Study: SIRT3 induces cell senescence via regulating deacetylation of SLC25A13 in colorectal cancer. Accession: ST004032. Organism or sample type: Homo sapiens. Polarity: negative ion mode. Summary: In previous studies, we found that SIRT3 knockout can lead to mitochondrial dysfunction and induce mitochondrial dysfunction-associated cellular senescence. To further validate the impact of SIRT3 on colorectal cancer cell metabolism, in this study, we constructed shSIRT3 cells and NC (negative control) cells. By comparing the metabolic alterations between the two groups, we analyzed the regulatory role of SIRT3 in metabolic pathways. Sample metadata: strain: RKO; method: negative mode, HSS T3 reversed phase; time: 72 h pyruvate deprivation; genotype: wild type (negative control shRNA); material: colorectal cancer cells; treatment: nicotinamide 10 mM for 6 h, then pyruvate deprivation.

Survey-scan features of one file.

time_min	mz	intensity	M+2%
0.99	283.9519	8.3e5	-
0.99	236.0108	8.2e5	-
0.99	250.0197	7.8e5	-
0.99	281.9547	7.7e5	-
0.99	158.8449	7.2e5	-
0.99	402.9672	7.0e5	-
0.99	420.0065	6.5e5	-
1.01	354.1027	1.7e6	-
1.01	745.9677	1.6e6	-
1.01	805.9696	1.5e6	-
1.01	845.9879	1.1e6	-
1.01	98.0228	1.0e6	-
1.01	500.9442	9.1e5	-
1.01	345.9521	8.1e5	-
1.01	405.9547	7.8e5	-
1.01	182.0208	6.1e5	-
1.01	403.9105	5.0e5	-
1.02	116.0334	2.0e6	-
1.02	117.0174	1.8e6	-
1.02	182.9578	1.5e6	-
1.02	212.9533	1.4e6	-
1.02	82.9700	1.2e6	-
1.03	286.9692	1.4e6	-
1.03	274.9539	1.3e6	-
1.03	192.9682	1.1e6	-
1.03	270.9122	9.4e5	-
1.03	256.9949	8.4e5	-
1.03	372.9303	8.2e5	-
1.03	272.7940	6.9e5	-
1.03	261.9619	6.5e5	-
1.03	346.7736	6.2e5	-
1.03	296.8676	6.1e5	-
1.03	510.7609	6.0e5	-
1.03	286.8182	5.8e5	-
1.03	248.9301	5.7e5	-
1.03	350.9485	5.3e5	-
1.03	230.9898	5.3e5	-
1.03	172.8976	5.1e5	-
1.03	296.9980	5.1e5	-
1.03	257.8779	5.0e5	-
1.03	282.8701	4.9e5	-
1.03	354.8260	4.8e5	-
1.03	272.0061	4.7e5	-
1.03	323.9620	4.7e5	-
1.03	286.7708	4.6e5	-
1.03	263.9588	4.4e5	-
1.03	476.9564	4.4e5	-
1.03	96.8356	3.8e5	-
1.03	230.8566	3.7e5	-
1.03	554.8205	3.4e5	-
1.03	576.8024	3.0e5	-
1.03	363.9803	2.8e5	-
1.05	336.0494	9.8e5	-
1.05	136.8898	7.5e5	-
1.05	394.7965	7.5e5	-
1.05	155.8637	7.4e5	-
1.05	290.8597	6.9e5	-
1.05	452.7552	6.8e5	-
1.05	261.8040	6.7e5	-
1.05	197.0206	6.2e5	-
1.05	348.8181	6.0e5	-
1.05	408.7738	4.8e5	-
1.05	379.9279	4.7e5	-
1.05	110.9834	4.5e5	-
1.05	384.7166	4.0e5	-
1.05	255.9278	3.9e5	-
1.05	218.9313	3.7e5	-
1.05	330.7523	3.4e5	-
1.05	259.8750	3.4e5	-
1.05	470.7429	3.0e5	-
1.05	314.0464	2.7e5	-
1.05	132.9630	2.6e5	-
1.06	454.7996	9.3e5	-
1.06	448.7611	9.0e5	-
1.06	134.8632	7.7e5	-
1.06	273.0005	7.2e5	-
1.06	410.7399	5.7e5	-
1.06	514.8028	5.6e5	-
1.06	294.0682	5.6e5	-
1.06	352.8599	5.3e5	-
1.06	328.0790	5.3e5	-
1.06	258.8723	4.7e5	-
1.06	243.9649	4.5e5	-
1.06	282.7765	4.3e5	-
1.06	472.7398	4.2e5	-
1.06	348.7709	3.6e5	-
1.06	175.9868	3.4e5	-
1.06	340.8283	3.3e5	-
1.06	216.0346	3.2e5	-
1.06	306.0398	3.1e5	-
1.06	444.7197	3.0e5	-
1.06	296.8200	2.9e5	-
1.06	102.0541	2.8e5	-
1.06	220.0310	2.8e5	-
1.06	568.7194	2.7e5	-
1.06	243.0263	2.4e5	-
1.08	132.8660	1.5e6	-
1.08	242.9429	1.2e6	-
1.08	350.7844	6.4e5	-
1.08	512.7581	6.2e5	-
